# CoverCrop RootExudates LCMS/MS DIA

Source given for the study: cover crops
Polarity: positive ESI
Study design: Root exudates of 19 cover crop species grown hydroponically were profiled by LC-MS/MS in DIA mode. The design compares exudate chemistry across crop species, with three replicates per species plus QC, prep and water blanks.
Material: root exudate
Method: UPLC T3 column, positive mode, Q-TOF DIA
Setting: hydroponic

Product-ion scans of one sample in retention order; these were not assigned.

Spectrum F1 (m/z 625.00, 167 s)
114.092 11
120.081 15
130.086 14
136.076 11
138.056 12
261.132 100
262.137 14
275.111 18
352.185 12
608.231 12

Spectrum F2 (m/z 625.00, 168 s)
120.081 16
130.087 16
138.056 12
188.092 15
261.132 100
262.136 13
275.111 20
281.149 11
352.184 11
608.230 16

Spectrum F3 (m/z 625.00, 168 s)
114.092 11
120.080 14
130.087 15
136.075 10
186.055 12
232.061 13
261.132 100
262.136 13
275.111 29
608.231 12

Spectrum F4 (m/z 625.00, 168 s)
114.092 10
120.081 12
130.087 12
136.072 12
186.056 12
232.062 11
261.132 100
262.135 12
275.111 32
281.148 8

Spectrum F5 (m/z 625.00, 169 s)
114.092 9
120.080 10
130.086 10
136.069 15
232.061 8
261.132 100
262.135 13
273.095 8
275.110 26
281.148 8

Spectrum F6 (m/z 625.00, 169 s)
114.092 8
120.080 10
130.086 10
136.072 12
146.063 7
177.093 7
261.132 100
262.135 14
275.111 16
281.147 9

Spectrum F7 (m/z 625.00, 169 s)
114.092 7
120.080 8
130.086 8
136.072 11
137.084 6
177.093 6
261.132 100
262.135 13
275.110 6
281.148 8

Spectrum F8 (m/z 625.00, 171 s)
91.054 6
114.092 13
120.081 12
136.076 12
137.084 9
144.081 9
261.132 100
262.135 13
281.148 15
393.248 10

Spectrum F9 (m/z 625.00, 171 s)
114.092 32
120.081 30
136.076 20
144.081 18
177.092 17
261.132 100
262.136 15
279.171 15
281.148 43
393.247 25

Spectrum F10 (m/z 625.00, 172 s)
114.092 67
120.081 64
136.076 29
144.080 29
160.112 30
220.135 31
261.132 72
279.172 33
281.149 100
393.247 59

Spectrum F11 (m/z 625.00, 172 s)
114.091 65
120.081 70
160.112 42
177.094 34
220.134 42
261.132 33
279.171 36
281.148 100
303.142 34
393.248 66

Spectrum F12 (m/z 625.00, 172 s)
114.092 69
120.081 75
146.096 26
160.112 54
177.093 36
220.134 61
279.171 38
281.148 100
393.247 66
407.189 27

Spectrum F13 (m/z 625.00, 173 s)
114.092 61
120.081 57
146.096 22
160.113 50
177.093 25
220.134 54
279.172 36
281.148 100
393.248 58
407.190 22

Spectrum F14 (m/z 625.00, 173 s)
114.092 56
120.081 37
146.096 17
160.112 29
177.093 18
220.134 32
279.171 30
281.148 100
282.152 16
393.248 49

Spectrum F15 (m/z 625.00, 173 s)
114.092 53
120.081 30
146.097 15
160.112 16
177.093 17
220.135 16
279.171 31
281.148 100
282.152 15
393.248 48

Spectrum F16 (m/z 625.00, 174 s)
114.092 54
120.080 27
146.096 17
177.093 19
279.171 40
281.148 100
282.152 15
393.248 60
407.188 16
511.144 16

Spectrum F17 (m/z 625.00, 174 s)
114.092 59
120.081 39
146.096 26
177.093 28
204.982 29
279.171 70
281.148 93
393.248 100
407.190 24
511.143 34

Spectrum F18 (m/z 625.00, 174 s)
114.092 44
120.080 38
146.096 28
158.097 25
177.095 29
204.982 29
279.171 76
281.149 57
393.248 100
511.143 48

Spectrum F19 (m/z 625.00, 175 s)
114.092 37
120.081 37
146.063 28
146.097 34
158.096 27
279.171 89
280.170 24
281.148 45
393.247 100
511.143 45

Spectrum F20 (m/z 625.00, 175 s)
114.092 35
120.081 41
146.063 26
146.096 34
158.097 28
279.171 100
280.170 26
281.149 36
393.248 99
511.142 30

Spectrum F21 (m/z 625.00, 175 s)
96.045 29
114.092 31
120.081 36
146.063 24
146.097 34
158.096 26
279.171 100
280.169 29
281.148 36
393.248 93

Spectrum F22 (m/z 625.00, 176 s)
96.045 30
114.092 30
120.081 38
146.096 32
158.097 29
177.094 22
279.171 100
280.169 30
281.148 34
393.247 89

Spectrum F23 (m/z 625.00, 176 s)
96.045 26
114.092 28
120.080 36
146.097 32
158.097 29
177.093 21
279.171 100
280.170 25
281.148 35
393.248 89

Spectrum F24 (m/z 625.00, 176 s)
114.092 34
120.081 37
134.098 19
146.097 35
158.097 32
177.094 20
279.171 100
280.170 29
281.149 38
393.248 86

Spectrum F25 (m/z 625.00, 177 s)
114.091 37
120.081 36
134.097 20
146.096 35
158.096 26
177.093 21
279.171 100
280.168 28
281.149 41
393.247 80

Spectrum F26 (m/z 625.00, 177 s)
114.092 36
115.055 22
120.081 36
134.097 23
146.096 32
177.094 20
279.171 100
280.170 27
281.148 43
393.247 73

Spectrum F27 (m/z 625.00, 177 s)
114.092 34
115.054 21
120.081 36
134.097 28
146.097 31
177.094 21
279.171 100
280.169 31
281.148 45
393.247 65

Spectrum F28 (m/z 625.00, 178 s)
114.092 33
115.055 19
120.081 38
134.096 24
146.097 33
279.171 100
280.168 29
281.149 46
366.200 20
393.247 59

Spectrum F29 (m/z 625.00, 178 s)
114.092 35
120.081 39
134.097 21
146.097 30
279.171 100
280.169 25
281.149 47
366.201 27
393.247 52
467.190 21

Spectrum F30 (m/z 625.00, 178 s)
114.092 39
120.081 41
146.062 18
146.097 31
279.171 100
280.170 24
281.148 57
366.200 36
393.247 48
467.190 22

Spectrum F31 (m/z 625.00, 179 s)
114.092 53
120.081 39
146.097 32
279.171 100
280.172 22
281.148 82
366.200 36
393.247 45
467.191 26
511.143 20

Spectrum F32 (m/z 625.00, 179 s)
114.092 59
120.081 35
146.097 34
279.171 99
280.171 25
281.148 100
366.201 33
393.248 44
467.190 31
511.142 19

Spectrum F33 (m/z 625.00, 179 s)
114.092 52
120.081 30
146.097 33
279.171 100
280.171 24
281.148 85
366.201 32
393.247 42
467.190 52
511.143 23

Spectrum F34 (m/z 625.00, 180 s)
114.092 37
120.081 33
146.097 33
279.171 100
280.170 24
281.148 56
366.200 32
393.247 44
467.190 71
511.143 23

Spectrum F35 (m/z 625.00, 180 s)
114.092 25
120.081 32
146.096 31
279.171 100
280.172 21
281.149 27
319.138 23
393.247 46
467.189 62
511.142 23

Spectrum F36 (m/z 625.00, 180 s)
114.092 19
120.081 32
146.062 18
146.096 32
279.171 100
280.173 22
319.137 24
393.248 48
467.190 39
511.143 23

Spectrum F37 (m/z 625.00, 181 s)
120.081 36
146.063 20
146.096 35
279.171 100
280.170 25
305.158 24
319.137 30
393.247 54
467.190 18
511.143 22

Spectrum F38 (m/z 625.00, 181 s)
120.081 36
146.097 34
188.095 18
233.165 18
279.171 100
280.170 26
305.158 31
319.138 31
393.248 58
511.143 20

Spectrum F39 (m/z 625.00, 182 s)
120.081 35
146.063 18
146.096 34
188.094 18
279.171 100
280.171 26
305.158 38
319.137 30
393.247 58
511.143 17

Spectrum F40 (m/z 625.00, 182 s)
120.081 31
146.063 20
146.097 32
188.094 15
233.165 16
279.171 100
280.171 22
305.158 47
319.138 27
393.247 54

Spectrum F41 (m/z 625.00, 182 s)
120.081 28
146.063 19
146.097 32
233.165 17
279.171 100
280.172 21
305.158 57
319.137 24
358.271 12
393.248 56

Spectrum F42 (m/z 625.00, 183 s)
120.081 26
146.063 16
146.096 30
233.165 16
279.171 100
280.173 20
305.158 69
319.137 24
358.270 12
393.248 53

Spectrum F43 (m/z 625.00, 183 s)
120.081 28
146.062 13
146.097 31
233.165 18
279.171 100
280.173 21
305.158 84
319.137 27
358.270 14
393.247 54

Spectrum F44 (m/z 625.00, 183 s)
120.081 25
146.097 30
233.166 17
279.171 96
280.173 19
305.158 100
306.162 14
319.137 26
358.270 15
393.248 50

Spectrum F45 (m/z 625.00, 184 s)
120.081 22
146.097 26
233.165 14
279.171 89
280.173 17
305.158 100
306.162 14
319.137 19
358.271 17
393.248 37

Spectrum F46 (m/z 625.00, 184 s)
120.081 21
146.097 30
233.165 17
279.171 100
280.174 19
305.158 98
306.162 14
319.137 13
358.270 23
393.247 30

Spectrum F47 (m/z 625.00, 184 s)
120.081 19
146.097 31
192.102 9
233.165 17
279.171 100
280.174 19
305.158 77
306.162 10
358.271 17
393.247 19

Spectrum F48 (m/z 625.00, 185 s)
120.081 19
146.097 32
192.102 10
233.165 18
279.171 100
280.174 21
305.158 69
306.162 9
358.270 10
393.247 15

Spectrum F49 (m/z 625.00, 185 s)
120.081 19
129.070 7
146.097 31
192.103 9
233.166 18
279.171 100
280.174 21
305.158 72
306.162 9
393.248 15

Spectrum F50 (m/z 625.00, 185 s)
120.081 21
130.052 10
146.097 31
233.165 17
279.171 100
280.174 19
305.158 99
306.162 14
319.137 9
393.248 23

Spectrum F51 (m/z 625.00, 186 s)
120.081 17
130.052 11
146.097 17
233.165 9
279.171 50
280.173 10
305.158 100
306.161 13
319.137 9
393.248 24

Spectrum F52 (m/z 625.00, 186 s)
114.092 7
120.081 15
130.051 8
146.097 9
220.134 10
279.171 20
305.158 100
306.162 13
319.137 10
393.248 26

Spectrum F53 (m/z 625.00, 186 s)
114.092 6
120.081 15
220.134 10
238.144 7
279.171 7
305.158 100
306.162 13
319.137 10
358.270 6
393.247 26

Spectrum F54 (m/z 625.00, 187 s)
114.092 7
120.081 14
220.134 10
238.145 7
305.158 100
306.162 14
319.137 9
358.271 7
393.248 27
394.251 6

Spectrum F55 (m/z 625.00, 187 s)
114.092 8
120.081 14
220.133 9
238.145 7
305.158 100
306.162 13
319.137 10
358.270 10
393.247 29
394.249 6

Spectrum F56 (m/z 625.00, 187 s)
114.092 10
120.081 13
220.134 8
238.145 7
305.158 100
306.162 13
319.137 15
358.271 16
393.248 29
394.251 6

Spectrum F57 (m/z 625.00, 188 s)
114.092 11
120.081 14
220.134 9
238.145 8
305.158 100
306.162 14
319.137 24
358.271 16
393.248 33
394.251 7

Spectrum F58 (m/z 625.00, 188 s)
114.092 8
120.081 15
220.134 10
238.145 9
305.158 100
306.161 14
319.137 22
358.271 10
393.248 36
394.250 7

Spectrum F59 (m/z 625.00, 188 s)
114.092 6
120.081 12
220.134 7
238.144 7
305.158 100
306.162 15
319.137 11
358.270 5
393.247 39
394.251 8

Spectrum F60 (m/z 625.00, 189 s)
114.092 5
120.081 8
220.134 5
238.145 4
305.157 100
306.161 12
319.137 4
321.130 4
393.248 42
394.251 9
